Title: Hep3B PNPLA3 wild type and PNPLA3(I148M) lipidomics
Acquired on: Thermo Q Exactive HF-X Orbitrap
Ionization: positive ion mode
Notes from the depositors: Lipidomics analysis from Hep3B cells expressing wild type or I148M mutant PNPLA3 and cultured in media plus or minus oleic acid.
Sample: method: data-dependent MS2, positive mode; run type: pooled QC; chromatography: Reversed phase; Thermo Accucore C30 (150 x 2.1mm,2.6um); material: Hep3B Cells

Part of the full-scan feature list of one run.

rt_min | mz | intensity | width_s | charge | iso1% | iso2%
14.51 | 1610.2086 | 2.6e5 | 8 | 1 | 77 | -
14.51 | 608.5588 | 2.2e5 | 6 | - | - | -
14.51 | 809.6686 | 2.1e5 | 7 | - | - | -
14.51 | 1496.1445 | 2.1e5 | 3 | - | - | -
14.51 | 1515.1175 | 2.0e5 | 6 | - | - | -
14.52 | 660.5999 | 2.2e5 | 5 | - | - | -
14.52 | 1557.1557 | 1.9e5 | 6 | - | - | -
14.52 | 784.1691 | 1.8e5 | 13 | - | - | -
14.52 | 819.6545 | 1.7e5 | 7 | - | - | -
14.53 | 784.5834 | 1.3e6 | 19 | - | - | -
14.53 | 1337.8654 | 1.2e6 | 7 | 1 | 68 | 33
14.53 | 1354.8921 | 4.6e5 | 6 | 1 | 87 | -
14.53 | 790.5351 | 2.5e5 | 8 | - | - | -
14.53 | 228.2318 | 1.7e5 | 6 | - | - | -
14.54 | 565.5662 | 1.4e6 | 19 | 1 | 44 | -
14.56 | 682.5850 | 2.5e5 | 9 | - | - | -
14.57 | 1359.8482 | 1.8e5 | 6 | 1 | 91 | -
14.57 | 611.6277 | 1.8e5 | 19 | - | - | -
14.58 | 744.5543 | 2.1e5 | 3 | - | - | -
14.60 | 1150.7817 | 1.0e6 | 6 | 1 | 65 | 27
14.60 | 860.2673 | 2.9e5 | 9 | 1 | 75 | 59
14.61 | 836.2367 | 8.1e5 | 9 | 1 | 38 | 17
14.61 | 849.6183 | 2.4e5 | 6 | - | - | -
14.63 | 848.6152 | 4.1e5 | 8 | - | - | -
14.65 | 859.2508 | 3.0e5 | 8 | - | - | -
14.69 | 610.6244 | 3.5e5 | 17 | - | - | -
14.70 | 807.6348 | 2.2e5 | 13 | 1 | 47 | -
14.72 | 655.5653 | 2.7e5 | 7 | 1 | 56 | -
14.72 | 782.6516 | 1.9e5 | 6 | 1 | 42 | -
14.73 | 796.5845 | 2.6e6 | 7 | 1 | 53 | 29
14.76 | 662.5715 | 1.9e5 | 10 | - | - | -
14.77 | 840.6464 | 6.7e5 | 24 | 1 | 57 | -
14.77 | 1311.8506 | 4.0e5 | 7 | 1 | 75 | 34
14.77 | 839.6349 | 2.6e5 | 17 | - | - | -
14.77 | 1328.8771 | 2.2e5 | 6 | 1 | 57 | 31
14.77 | 688.5871 | 3.7e5 | 6 | 1 | 53 | 22
14.79 | 693.5429 | 1.7e5 | 6 | 1 | 56 | 15
14.88 | 686.5723 | 4.1e5 | 5 | 1 | 48 | -
14.89 | 691.5271 | 2.9e5 | 5 | 1 | 53 | -
14.96 | 1151.8134 | 4.1e5 | 7 | 1 | 65 | 27
